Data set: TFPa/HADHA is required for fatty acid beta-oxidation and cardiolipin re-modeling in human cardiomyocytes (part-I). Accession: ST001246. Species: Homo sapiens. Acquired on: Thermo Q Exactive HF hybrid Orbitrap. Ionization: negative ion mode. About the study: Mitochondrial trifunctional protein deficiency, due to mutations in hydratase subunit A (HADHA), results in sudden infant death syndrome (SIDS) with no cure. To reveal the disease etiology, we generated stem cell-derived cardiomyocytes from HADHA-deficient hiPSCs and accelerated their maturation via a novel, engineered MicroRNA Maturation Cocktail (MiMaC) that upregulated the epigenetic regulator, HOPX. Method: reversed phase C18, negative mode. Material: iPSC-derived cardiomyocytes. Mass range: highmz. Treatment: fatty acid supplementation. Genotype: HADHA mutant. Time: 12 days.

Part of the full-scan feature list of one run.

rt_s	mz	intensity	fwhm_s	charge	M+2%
744	1556.3101	3.9e4	11	-	-
744	1221.2277	3.1e4	4	-	-
744	1432.5158	2.8e4	3	1	-
744	1351.4398	2.7e4	8	-	-
744	1378.4683	2.4e4	6	1	45
744	1382.3878	2.4e4	5	-	-
744	1268.3318	2.3e4	3	1	-
744	1254.3098	2.3e4	3	1	-
744	1588.2799	2.2e4	8	-	-
744	1548.2245	2.2e4	10	1	-
744	1721.3699	2.1e4	9	1	66
744	1546.1980	2.1e4	2	-	-
744	1292.3595	2.1e4	3	-	-
744	1392.4817	3.6e4	7	1	-
744	1531.2323	2.6e4	8	-	-
744	1745.3742	2.5e4	7	-	-
744	1849.5595	4.1e4	24	-	-
744	1547.2373	2.2e4	9	-	-
745	1234.2400	2.3e4	5	1	-
745	1866.5695	2.1e4	13	-	-
745	1626.3466	5.9e4	25	-	-
745	1313.3463	5.5e4	6	-	-
745	1284.3129	5.4e4	5	1	-
745	1216.2446	4.6e4	4	1	68
745	1272.3035	4.4e4	7	-	-
745	1248.2553	3.9e4	3	1	34
745	1262.2716	3.6e4	4	1	23
745	1406.5016	3.2e4	5	1	-
745	1850.5607	3.2e4	17	1	-
745	1434.5303	3.1e4	7	1	41
745	1670.3955	2.9e4	9	-	-
745	1698.8475	2.4e4	6	-	-
745	1282.3470	2.2e4	2	-	-
745	1981.6640	2.2e4	16	-	-
745	1615.2768	2.2e4	10	1	-
745	1420.5171	2.1e4	5	1	-
745	1555.3084	8.8e4	11	-	-
745	1244.2734	5.4e4	5	-	-
745	1298.3284	4.7e4	4	1	-
745	1726.8783	4.4e4	7	1	80
745	1867.5709	2.9e4	11	-	-
745	1231.2619	2.8e4	5	1	-
745	1202.2286	2.6e4	4	1	-
745	1590.2854	2.3e4	12	-	-
745	1713.5479	2.3e4	2	3	-
745	1535.2955	2.2e4	8	1	-
745	1297.3596	2.1e4	3	-	-
746	1714.8708	3.9e4	7	-	-
746	1246.2745	3.1e4	5	-	-
746	1699.8506	3.0e4	7	-	-
746	1502.2103	2.9e4	10	-	-
746	1312.3439	6.0e4	5	-	-
746	1258.2894	4.9e4	5	-	-
746	1290.3020	3.0e4	4	1	-
746	1449.5519	2.5e4	6	-	-
746	1296.3542	2.3e4	3	-	-
746	1474.5639	2.2e4	4	1	-
746	1225.3259	6.6e4	4	-	-
746	1245.2784	3.9e4	4	-	-
746	1260.2908	3.2e4	5	1	-
747	1326.3584	4.7e4	5	-	-
747	1304.3181	2.7e4	5	1	-
747	1277.2896	2.1e4	4	-	-
747	1448.5475	2.8e4	6	-	-
747	1259.2951	4.2e4	5	-	-
747	1273.3079	2.4e4	6	-	-
747	1490.5956	2.2e4	6	-	-
748	1327.3613	5.0e4	6	-	-
748	1517.6136	2.5e4	4	-	-
748	1341.3763	3.9e4	5	-	-
748	1286.3198	5.1e4	6	-	-
748	1338.4037	2.2e4	4	1	-
748	1491.5981	2.4e4	6	1	-
748	1354.3905	5.6e4	4	-	-
748	1340.3733	4.2e4	4	-	-
748	1362.2691	2.1e4	2	1	52
749	1355.3937	7.0e4	4	1	-
749	1368.4038	5.0e4	5	1	-
749	1382.4188	4.3e4	4	1	-
749	1287.3254	4.3e4	4	1	62
749	1314.3497	4.2e4	7	1	47
749	1754.9098	3.9e4	6	1	81
749	1332.3481	3.6e4	4	1	43
749	1346.3657	3.2e4	4	1	36
749	1318.3326	2.2e4	3	1	-
749	1300.3357	5.7e4	4	1	62
749	1396.4388	5.5e4	4	1	-
749	1741.8984	2.4e4	8	1	38
749	1278.3773	1.8e5	4	1	47
749	1328.3653	5.8e4	5	1	59
749	1410.4504	4.5e4	4	-	-
749	1768.9259	3.5e4	6	1	90
749	1518.6236	2.2e4	6	1	41
749	1477.5827	2.2e4	6	-	-
749	1982.6662	2.1e4	11	-	-
750	1532.6425	2.4e4	5	1	46
750	1281.3889	3.3e4	3	-	-
750	1560.6710	2.1e4	5	-	-
751	1394.2952	3.6e4	2	1	56
751	1342.3818	5.0e4	5	1	62
751	1374.3944	3.1e4	4	1	38
751	1357.3998	2.8e4	5	-	-
751	1309.4194	6.8e4	4	-	-
752	1322.4316	9.1e4	4	1	-
752	1411.4545	5.5e4	5	-	-
752	1370.4112	5.0e4	6	1	58
752	1388.4120	2.9e4	4	1	-
752	1422.4976	2.5e4	3	1	-
752	1345.3798	2.0e4	6	-	-
752	1438.4849	5.0e4	4	1	-
752	1398.4422	4.4e4	7	-	-
752	1424.4656	3.4e4	5	1	-
753	1320.4242	1.8e5	4	1	-
753	1412.4586	5.4e4	6	-	-
753	1452.4979	4.7e4	5	1	-
753	1384.4262	4.6e4	6	1	82
753	1440.4904	4.2e4	5	-	-
753	1466.5153	3.7e4	4	1	-
753	1810.9734	3.1e4	6	1	102
753	1796.9589	3.0e4	7	1	-
753	1414.4598	2.8e4	6	1	103
753	1399.4455	2.8e4	5	1	49
753	1430.4604	2.6e4	4	1	-
753	1480.5329	4.8e4	4	1	-
755	1413.4639	3.2e4	4	-	-
755	1362.4707	1.3e5	4	1	52
755	1426.4715	3.7e4	6	1	-
755	1482.5373	3.6e4	6	-	-
755	1494.5458	3.8e4	5	-	-
755	1458.4901	2.5e4	5	1	-
755	1394.5165	2.1e4	4	-	-
756	1495.5487	4.7e4	5	-	-
756	1454.5045	4.0e4	5	1	-
756	1522.5802	3.9e4	5	1	-
756	1468.5172	3.3e4	6	-	-
756	1508.5637	3.0e4	5	1	-
756	1428.4769	2.8e4	4	-	-
756	1407.5290	2.4e4	5	-	-
756	1441.4927	2.4e4	6	1	-
756	1472.5079	2.3e4	5	1	44
756	1380.4963	2.2e4	4	-	-
756	1483.5396	2.1e4	6	-	-
756	1855.0297	2.5e4	5	-	-
757	1404.5177	1.1e5	5	1	59
757	1496.5515	3.6e4	5	1	59
757	1564.6270	3.6e4	3	-	-
757	1524.5849	3.3e4	5	1	-
757	1469.5232	3.2e4	4	1	56
757	1536.5941	3.2e4	5	1	85
757	1551.6138	3.0e4	4	-	-
757	1456.5083	2.6e4	5	-	-
757	1500.5370	2.6e4	4	1	43
757	1853.0214	2.3e4	5	1	-
757	1839.0067	2.2e4	7	1	105
757	1514.5533	2.1e4	3	1	-
759	1488.6127	3.9e4	4	1	75
759	1565.6304	3.8e4	3	1	36
759	1460.5806	1.7e5	4	1	62
759	1474.5963	1.6e5	3	1	65
759	1446.5651	9.0e4	4	1	58
759	1510.5659	2.9e4	5	1	67
759	1550.6118	2.5e4	5	-	-
759	1578.6415	2.5e4	4	1	88
759	1552.6146	2.4e4	4	1	60
760	1502.6283	6.1e4	3	1	66
760	1516.6440	5.2e4	3	-	-
760	1518.6492	3.4e4	3	1	-
761	1517.6468	6.3e4	3	-	-
